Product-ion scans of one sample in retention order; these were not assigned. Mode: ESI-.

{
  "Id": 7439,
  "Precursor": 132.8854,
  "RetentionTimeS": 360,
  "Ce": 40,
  "peaks": [[92.0244, 4], [107.0350, 2], [115.9198, 4], [132.8861, 100]]
}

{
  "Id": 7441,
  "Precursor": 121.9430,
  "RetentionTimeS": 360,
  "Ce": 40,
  "peaks": [[61.9872, 100], [80.1368, 5], [94.0305, 5]]
}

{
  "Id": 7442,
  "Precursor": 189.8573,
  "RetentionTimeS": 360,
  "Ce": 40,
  "peaks": [[61.9874, 21], [102.9484, 5], [143.8644, 100], [144.8667, 3], [145.8626, 10], [161.8750, 12], [189.8570, 14]]
}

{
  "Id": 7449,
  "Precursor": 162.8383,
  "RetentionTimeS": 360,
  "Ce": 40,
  "peaks": [[162.8384, 100], [162.8879, 2], [162.8980, 1]]
}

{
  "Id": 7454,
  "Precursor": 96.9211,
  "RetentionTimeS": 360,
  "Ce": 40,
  "peaks": [[51.9289, 7], [78.9578, 100], [96.9208, 87]]
}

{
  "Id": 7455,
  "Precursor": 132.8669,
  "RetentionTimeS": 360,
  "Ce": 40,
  "peaks": [[92.0239, 10], [99.9252, 3], [115.9192, 8], [116.9206, 3], [132.8660, 100]]
}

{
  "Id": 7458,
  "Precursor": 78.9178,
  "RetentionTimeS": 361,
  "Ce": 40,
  "peaks": [[78.8973, 1], [78.9178, 100], [78.9580, 7]]
}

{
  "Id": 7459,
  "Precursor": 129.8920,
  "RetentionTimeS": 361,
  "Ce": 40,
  "peaks": [[61.9869, 20], [85.0648, 9], [88.0401, 7], [129.8918, 100]]
}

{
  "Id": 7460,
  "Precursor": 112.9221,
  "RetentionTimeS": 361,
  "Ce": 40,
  "peaks": [[68.9947, 42], [109.0713, 16], [112.9219, 100]]
}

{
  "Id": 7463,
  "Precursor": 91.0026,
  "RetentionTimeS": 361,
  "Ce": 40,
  "peaks": [[82.7586, 100], [83.0071, 99]]
}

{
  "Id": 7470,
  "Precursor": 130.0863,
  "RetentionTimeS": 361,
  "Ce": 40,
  "peaks": [[61.9870, 20], [80.0605, 10], [130.0866, 100]]
}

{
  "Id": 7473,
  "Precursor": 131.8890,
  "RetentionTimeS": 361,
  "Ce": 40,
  "peaks": [[115.9200, 22], [131.8892, 100]]
}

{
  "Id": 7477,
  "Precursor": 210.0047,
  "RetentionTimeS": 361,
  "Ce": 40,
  "peaks": [[61.9872, 100]]
}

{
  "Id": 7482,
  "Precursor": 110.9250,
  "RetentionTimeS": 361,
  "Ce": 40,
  "peaks": [[68.9947, 30], [110.9250, 100]]
}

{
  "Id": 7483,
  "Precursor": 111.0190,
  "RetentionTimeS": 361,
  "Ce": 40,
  "peaks": [[68.9943, 46], [111.0195, 100]]
}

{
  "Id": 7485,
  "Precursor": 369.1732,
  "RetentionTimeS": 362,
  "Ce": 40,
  "peaks": [[61.9871, 8], [160.8411, 11], [183.0114, 21], [199.0069, 25], [221.0245, 7], [303.0963, 19], [369.1715, 100]]
}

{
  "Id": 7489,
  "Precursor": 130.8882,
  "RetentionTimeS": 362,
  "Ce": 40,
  "peaks": [[115.9200, 1], [130.8883, 100]]
}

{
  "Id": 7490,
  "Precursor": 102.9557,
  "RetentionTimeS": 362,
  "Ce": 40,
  "peaks": [[52.9871, 76], [102.9545, 100]]
}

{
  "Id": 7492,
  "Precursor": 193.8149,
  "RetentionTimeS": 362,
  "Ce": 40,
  "peaks": [[158.8459, 10], [160.8413, 100], [193.8152, 4]]
}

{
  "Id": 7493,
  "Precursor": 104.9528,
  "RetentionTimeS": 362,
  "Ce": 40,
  "peaks": [[69.6879, 77], [70.1839, 100], [81.1618, 81]]
}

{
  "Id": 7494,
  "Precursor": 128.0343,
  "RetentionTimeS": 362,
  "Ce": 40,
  "peaks": [[61.9872, 34], [88.0399, 12], [99.9342, 10], [128.0341, 100]]
}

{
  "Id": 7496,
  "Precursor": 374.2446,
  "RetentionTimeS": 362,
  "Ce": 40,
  "peaks": [[171.9473, 2], [232.1073, 7], [374.2445, 100]]
}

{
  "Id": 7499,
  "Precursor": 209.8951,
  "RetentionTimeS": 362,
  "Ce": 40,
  "peaks": [[61.9873, 100]]
}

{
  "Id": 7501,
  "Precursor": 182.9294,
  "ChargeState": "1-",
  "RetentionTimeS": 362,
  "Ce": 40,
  "peaks": [[61.9873, 100], [182.9294, 54]]
}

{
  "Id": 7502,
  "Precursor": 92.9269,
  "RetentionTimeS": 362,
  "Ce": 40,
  "peaks": [[80.0623, 1], [92.9270, 100]]
}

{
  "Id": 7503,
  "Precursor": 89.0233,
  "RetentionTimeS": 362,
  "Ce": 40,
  "peaks": [[53.0471, 1], [71.0128, 3], [87.0075, 1], [89.0233, 100]]
}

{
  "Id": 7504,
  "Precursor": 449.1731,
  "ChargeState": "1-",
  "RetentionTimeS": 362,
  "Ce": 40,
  "peaks": [[63.9948, 45], [121.4037, 47], [213.6704, 78], [213.7110, 79], [303.0685, 100], [303.1412, 60]]
}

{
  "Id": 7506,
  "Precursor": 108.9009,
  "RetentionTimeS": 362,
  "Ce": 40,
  "peaks": [[63.4012, 20], [108.9012, 100]]
}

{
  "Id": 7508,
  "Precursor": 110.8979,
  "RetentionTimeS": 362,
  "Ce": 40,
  "peaks": [[68.9947, 100], [110.8990, 86]]
}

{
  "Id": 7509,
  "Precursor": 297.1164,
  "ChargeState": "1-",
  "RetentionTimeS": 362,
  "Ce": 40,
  "peaks": [[61.9871, 4], [92.9262, 6], [93.0337, 3], [94.9233, 3], [114.0772, 2], [119.9447, 2], [121.9434, 3], [155.9875, 9], [170.0017, 2], [182.9283, 3], [183.0085, 6], [211.0072, 3], [233.1542, 20], [234.1559, 3], [297.1138, 100]]
}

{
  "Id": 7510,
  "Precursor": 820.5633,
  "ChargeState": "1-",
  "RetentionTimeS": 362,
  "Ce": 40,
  "peaks": [[61.9872, 22], [78.9576, 8], [92.9268, 4], [281.2483, 100], [282.2505, 15], [770.5701, 39], [771.5643, 13]]
}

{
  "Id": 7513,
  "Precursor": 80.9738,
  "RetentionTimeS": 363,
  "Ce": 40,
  "peaks": [[80.9158, 100]]
}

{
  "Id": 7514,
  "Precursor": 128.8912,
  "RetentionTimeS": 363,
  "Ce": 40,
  "peaks": [[61.9872, 4], [108.9751, 1], [128.8913, 100]]
}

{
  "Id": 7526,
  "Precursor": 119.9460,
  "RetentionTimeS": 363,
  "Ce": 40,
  "peaks": [[61.9873, 100]]
}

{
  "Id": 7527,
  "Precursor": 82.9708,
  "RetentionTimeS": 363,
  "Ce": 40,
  "peaks": [[66.6636, 100], [71.7761, 100]]
}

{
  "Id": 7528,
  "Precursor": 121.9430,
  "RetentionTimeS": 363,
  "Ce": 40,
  "peaks": [[61.9873, 100], [94.0284, 3], [121.9432, 3]]
}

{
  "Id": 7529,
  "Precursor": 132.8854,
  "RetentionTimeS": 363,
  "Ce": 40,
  "peaks": [[92.0240, 8], [99.9241, 5], [115.9193, 9], [132.8856, 100]]
}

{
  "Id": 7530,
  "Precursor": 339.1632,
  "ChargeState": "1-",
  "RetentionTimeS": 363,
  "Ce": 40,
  "peaks": [[92.9256, 3], [162.8370, 3], [170.0006, 4], [183.0115, 68], [184.0171, 10], [197.0249, 2], [339.1605, 100]]
}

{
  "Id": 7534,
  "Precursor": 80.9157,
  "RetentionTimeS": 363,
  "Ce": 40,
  "peaks": [[80.9158, 100]]
}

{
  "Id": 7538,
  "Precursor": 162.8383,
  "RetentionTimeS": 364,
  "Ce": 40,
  "peaks": [[162.8384, 100], [162.8914, 1], [162.9018, 1]]
}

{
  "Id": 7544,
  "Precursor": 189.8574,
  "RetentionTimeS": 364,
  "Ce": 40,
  "peaks": [[61.9872, 19], [143.8643, 100], [145.8618, 15], [161.8746, 14], [189.8570, 12]]
}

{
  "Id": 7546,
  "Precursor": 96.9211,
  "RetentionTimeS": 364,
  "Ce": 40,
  "peaks": [[71.1848, 7], [78.9580, 70], [96.9209, 100]]
}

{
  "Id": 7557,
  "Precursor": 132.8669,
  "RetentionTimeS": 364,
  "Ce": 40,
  "peaks": [[67.0416, 4], [92.0244, 6], [99.9247, 7], [115.9202, 12], [132.8667, 100]]
}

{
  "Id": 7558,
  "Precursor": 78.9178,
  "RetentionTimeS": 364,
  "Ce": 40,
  "peaks": [[54.9192, 1], [78.9178, 100]]
}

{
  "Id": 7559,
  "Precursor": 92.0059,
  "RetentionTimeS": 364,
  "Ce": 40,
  "peaks": [[62.9192, 82], [80.0776, 100], [84.5471, 86]]
}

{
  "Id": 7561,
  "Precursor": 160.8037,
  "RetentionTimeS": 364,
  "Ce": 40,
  "peaks": [[125.8722, 100], [143.8644, 84]]
}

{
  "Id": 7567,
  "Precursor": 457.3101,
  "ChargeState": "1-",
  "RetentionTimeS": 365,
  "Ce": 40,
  "peaks": [[92.9268, 4], [214.2663, 4], [266.8018, 3], [303.0578, 3], [303.1267, 4], [347.2937, 3], [411.3049, 100], [412.3067, 26]]
}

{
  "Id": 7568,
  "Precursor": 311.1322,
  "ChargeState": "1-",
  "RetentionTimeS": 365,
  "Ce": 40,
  "peaks": [[79.9556, 7], [93.0325, 14], [108.0201, 8], [119.9443, 12], [120.0193, 10], [155.9875, 49], [170.0011, 12], [183.0111, 60], [184.0173, 10], [197.0221, 8], [197.9949, 7], [210.9995, 8], [247.1700, 100], [248.1659, 21], [303.0659, 7]]
}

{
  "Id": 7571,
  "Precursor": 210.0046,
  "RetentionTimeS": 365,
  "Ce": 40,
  "peaks": [[61.9873, 100]]
}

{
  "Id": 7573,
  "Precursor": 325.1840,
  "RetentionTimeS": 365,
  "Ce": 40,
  "peaks": [[54.9219, 2], [92.9273, 12], [94.9240, 3], [183.0116, 47], [184.0173, 9], [197.0304, 3], [199.0043, 3], [216.9385, 3], [325.1882, 100]]
}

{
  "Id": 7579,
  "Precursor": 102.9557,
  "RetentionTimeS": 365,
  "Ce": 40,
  "peaks": [[57.0337, 100]]
}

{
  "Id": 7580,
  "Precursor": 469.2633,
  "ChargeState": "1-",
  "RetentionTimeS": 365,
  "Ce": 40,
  "peaks": [[326.2523, 1], [347.2868, 3], [411.3043, 32], [412.3079, 8], [432.2537, 1], [469.2622, 100]]
}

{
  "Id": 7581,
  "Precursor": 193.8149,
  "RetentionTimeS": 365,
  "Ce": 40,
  "peaks": [[158.8459, 10], [160.8414, 100], [193.8152, 4]]
}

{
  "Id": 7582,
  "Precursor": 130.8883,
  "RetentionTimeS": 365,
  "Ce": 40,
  "peaks": [[61.9871, 3], [115.9195, 8], [130.8884, 100]]
}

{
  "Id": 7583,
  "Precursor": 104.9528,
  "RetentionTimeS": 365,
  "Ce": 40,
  "peaks": [[54.9596, 97], [70.7762, 91], [86.0092, 94], [88.8871, 100]]
}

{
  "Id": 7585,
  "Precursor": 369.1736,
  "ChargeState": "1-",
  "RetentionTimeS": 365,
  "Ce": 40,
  "peaks": [[183.0113, 11], [189.9153, 3], [199.0063, 37], [199.0450, 4], [200.0106, 3], [311.1325, 8], [365.3428, 3], [369.1731, 100]]
}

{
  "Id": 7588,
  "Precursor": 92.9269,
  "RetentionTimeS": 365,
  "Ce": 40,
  "peaks": [[92.9270, 100]]
}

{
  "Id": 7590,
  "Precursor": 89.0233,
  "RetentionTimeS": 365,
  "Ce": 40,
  "peaks": [[71.0127, 3], [87.0074, 2], [89.0233, 100]]
}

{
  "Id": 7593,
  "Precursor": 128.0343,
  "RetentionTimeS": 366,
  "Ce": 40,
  "peaks": [[61.9870, 56], [82.1040, 10], [128.0346, 100]]
}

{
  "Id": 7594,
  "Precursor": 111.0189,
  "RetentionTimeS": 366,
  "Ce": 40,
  "peaks": [[68.9950, 51], [111.0189, 100]]
}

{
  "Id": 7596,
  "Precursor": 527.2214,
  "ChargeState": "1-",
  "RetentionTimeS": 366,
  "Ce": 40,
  "peaks": [[92.9271, 100], [94.9237, 29], [303.0945, 33], [469.2669, 15], [527.2225, 20]]
}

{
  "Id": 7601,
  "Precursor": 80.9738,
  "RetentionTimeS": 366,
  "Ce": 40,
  "peaks": [[80.9157, 100]]
}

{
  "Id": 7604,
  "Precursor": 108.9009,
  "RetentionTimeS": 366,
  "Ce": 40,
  "peaks": [[76.0042, 22], [80.1676, 23], [87.0937, 21], [108.9011, 100]]
}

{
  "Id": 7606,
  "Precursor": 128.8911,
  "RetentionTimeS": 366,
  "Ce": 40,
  "peaks": [[61.9871, 16], [80.0647, 3], [128.8913, 100]]
}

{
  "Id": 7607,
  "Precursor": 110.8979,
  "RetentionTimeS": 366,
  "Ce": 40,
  "peaks": [[68.9946, 62], [80.0633, 48], [80.0755, 43], [110.8979, 100]]
}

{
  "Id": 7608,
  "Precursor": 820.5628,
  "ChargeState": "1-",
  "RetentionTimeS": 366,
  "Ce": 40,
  "peaks": [[61.9873, 25], [78.9579, 8], [281.2484, 100], [281.3133, 3], [282.2525, 13], [770.5683, 40], [771.5751, 15]]
}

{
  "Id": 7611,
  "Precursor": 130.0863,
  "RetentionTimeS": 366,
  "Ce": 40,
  "peaks": [[61.9871, 72], [88.0392, 14], [130.0864, 100]]
}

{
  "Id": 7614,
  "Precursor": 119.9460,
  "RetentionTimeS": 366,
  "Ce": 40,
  "peaks": [[61.9873, 100]]
}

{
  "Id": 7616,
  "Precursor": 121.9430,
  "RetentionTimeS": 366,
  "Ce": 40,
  "peaks": [[61.9873, 100], [121.9437, 5]]
}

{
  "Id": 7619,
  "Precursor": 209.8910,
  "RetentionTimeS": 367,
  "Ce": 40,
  "peaks": [[61.9873, 100]]
}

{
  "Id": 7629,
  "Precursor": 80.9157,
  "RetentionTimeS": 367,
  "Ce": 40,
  "peaks": [[80.9157, 100], [80.9374, 1]]
}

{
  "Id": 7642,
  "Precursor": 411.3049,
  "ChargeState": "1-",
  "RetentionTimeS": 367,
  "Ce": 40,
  "peaks": [[98.0674, 1], [183.0115, 1], [212.7822, 1], [252.2066, 1], [290.2208, 1], [291.2288, 1], [303.0716, 2], [328.2744, 1], [346.2799, 2], [347.2878, 4], [348.2976, 1], [349.3060, 1], [353.1798, 3], [355.1913, 1], [366.3095, 1], [367.3106, 1], [411.3050, 100]]
}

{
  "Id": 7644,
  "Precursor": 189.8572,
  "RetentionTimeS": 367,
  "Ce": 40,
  "peaks": [[61.9872, 21], [143.8643, 100], [145.8613, 15], [161.8746, 13], [189.8581, 14]]
}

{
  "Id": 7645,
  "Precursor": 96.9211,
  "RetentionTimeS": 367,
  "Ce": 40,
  "peaks": [[74.9449, 6], [78.9577, 61], [96.9211, 100]]
}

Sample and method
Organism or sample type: Homo sapiens
Mass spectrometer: Thermo Orbitrap Exploris 120
Method: negative ion mode, C18
Material: whole blood
Sample: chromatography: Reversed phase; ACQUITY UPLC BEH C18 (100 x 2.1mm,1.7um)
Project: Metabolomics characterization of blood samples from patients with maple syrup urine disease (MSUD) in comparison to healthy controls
